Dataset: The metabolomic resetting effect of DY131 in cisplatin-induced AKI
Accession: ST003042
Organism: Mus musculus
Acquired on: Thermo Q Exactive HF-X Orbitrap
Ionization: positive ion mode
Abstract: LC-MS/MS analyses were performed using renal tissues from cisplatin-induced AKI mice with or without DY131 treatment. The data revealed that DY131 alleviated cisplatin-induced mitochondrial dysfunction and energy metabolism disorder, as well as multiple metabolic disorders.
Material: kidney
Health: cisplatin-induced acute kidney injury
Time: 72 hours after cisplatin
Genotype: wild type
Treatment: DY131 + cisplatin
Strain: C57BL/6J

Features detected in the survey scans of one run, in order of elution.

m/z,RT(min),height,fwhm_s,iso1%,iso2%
433.3,10.55,4.5e3,5,-,-
140.1,10.57,6.6e4,6,-,-
137.0,10.57,4.9e4,16,-,-
792.6,10.59,3.6e4,5,-,-
806.6,10.59,2.9e4,6,-,-
758.6,10.59,2.3e4,5,-,-
782.6,10.59,2.1e4,4,57,-
247.1,10.60,1.6e4,14,-,-
362.9,10.60,4.8e3,13,-,-
104.1,10.62,2.3e5,13,-,-
433.3,10.62,4.4e3,11,-,-
113.1,10.64,4.5e4,6,-,-
907.8,10.64,6.0e3,9,-,-
211.1,10.65,9.6e3,7,-,-
900.8,10.65,8.8e3,22,80,-
103.1,10.65,6.1e3,9,-,-
612.2,10.65,5.1e3,11,-,-
137.0,10.67,5.8e4,7,-,-
198.1,10.67,1.0e4,17,-,-
311.2,10.67,8.2e3,22,-,-
307.1,10.67,6.0e3,15,-,-
223.1,10.67,5.5e3,13,-,-
140.1,10.69,7.9e4,7,-,-
212.2,10.69,6.5e4,10,-,-
265.1,10.69,2.1e4,8,-,-
183.1,10.69,2.1e4,10,-,-
291.1,10.69,7.3e3,11,-,-
246.1,10.70,4.8e3,13,-,-
218.1,10.70,4.4e3,17,-,-
903.8,10.72,1.5e4,19,57,-
201.1,10.72,3.4e3,9,-,-
923.7,10.74,6.7e3,8,-,-
183.1,10.75,2.4e4,4,-,-
265.1,10.75,2.0e4,21,-,-
298.3,10.75,6.2e3,11,-,-
309.2,10.75,5.3e3,12,-,-
83.1,10.77,1.5e5,7,-,-
199.2,10.77,3.8e4,89,-,-
902.8,10.77,2.1e4,26,-,-
81.0,10.77,1.0e4,18,-,-
211.2,10.77,9.9e3,14,-,-
197.1,10.79,9.6e3,20,-,-
876.8,10.79,9.5e3,24,52,-
250.2,10.79,7.1e3,19,-,-
409.2,10.79,6.8e3,35,-,-
232.1,10.79,4.0e3,7,-,-
264.2,10.79,3.8e3,9,-,-
113.1,10.84,6.4e4,12,-,-
685.2,10.84,5.8e3,10,-,-
304.2,10.84,4.8e3,18,-,-
186.1,10.85,6.8e3,13,-,-
155.1,10.87,2.5e4,22,-,-
247.1,10.87,2.0e4,17,-,-
179.0,10.87,1.5e4,21,-,-
275.1,10.87,1.1e4,13,-,-
296.2,10.87,4.8e3,18,-,-
298.1,10.87,4.6e3,30,-,-
194.2,10.89,8.9e4,4,-,-
289.3,10.89,1.9e4,15,-,-
334.1,10.90,6.6e3,16,-,-
241.0,10.90,6.2e3,8,-,-
189.1,10.90,4.2e3,29,-,-
113.1,10.92,1.3e5,5,-,-
153.1,10.92,5.2e4,4,-,-
80.0,10.92,2.8e4,35,-,-
433.3,10.95,6.9e3,15,-,-
248.1,10.95,5.5e3,33,-,-
198.1,10.97,1.4e4,25,-,-
161.1,10.97,1.2e4,43,-,-
113.1,10.98,2.0e5,4,-,-
240.9,10.98,8.0e3,24,-,-
153.1,11.00,7.2e4,4,-,-
108.0,11.00,5.6e4,53,-,-
85.1,11.00,2.3e4,9,-,-
251.0,11.00,1.2e4,57,-,-
537.2,11.00,1.1e4,31,-,-
203.0,11.00,7.1e3,15,-,-
236.1,11.02,2.9e4,21,-,-
187.1,11.03,5.4e4,57,-,-
258.1,11.03,3.9e4,24,-,-
224.2,11.03,2.0e4,15,-,-
160.9,11.03,1.7e4,23,-,-
206.1,11.03,1.4e4,33,-,-
197.1,11.03,1.2e4,18,-,-
381.2,11.03,8.3e3,13,-,-
254.1,11.03,6.9e3,21,-,-
208.2,11.05,2.0e5,11,-,-
291.1,11.05,1.0e4,25,-,-
186.1,11.05,8.6e3,10,-,-
104.1,11.06,3.1e5,57,-,-
200.1,11.06,1.5e4,26,-,-
294.2,11.06,1.2e4,20,-,-
323.2,11.06,9.7e3,16,-,-
347.0,11.06,8.9e3,9,-,-
279.2,11.06,8.2e3,10,-,-
329.2,11.06,6.9e3,7,-,-
307.1,11.06,6.2e3,10,-,-
227.2,11.08,1.9e4,13,-,-
82.1,11.08,1.0e4,6,-,-
124.0,11.09,4.3e4,45,-,-
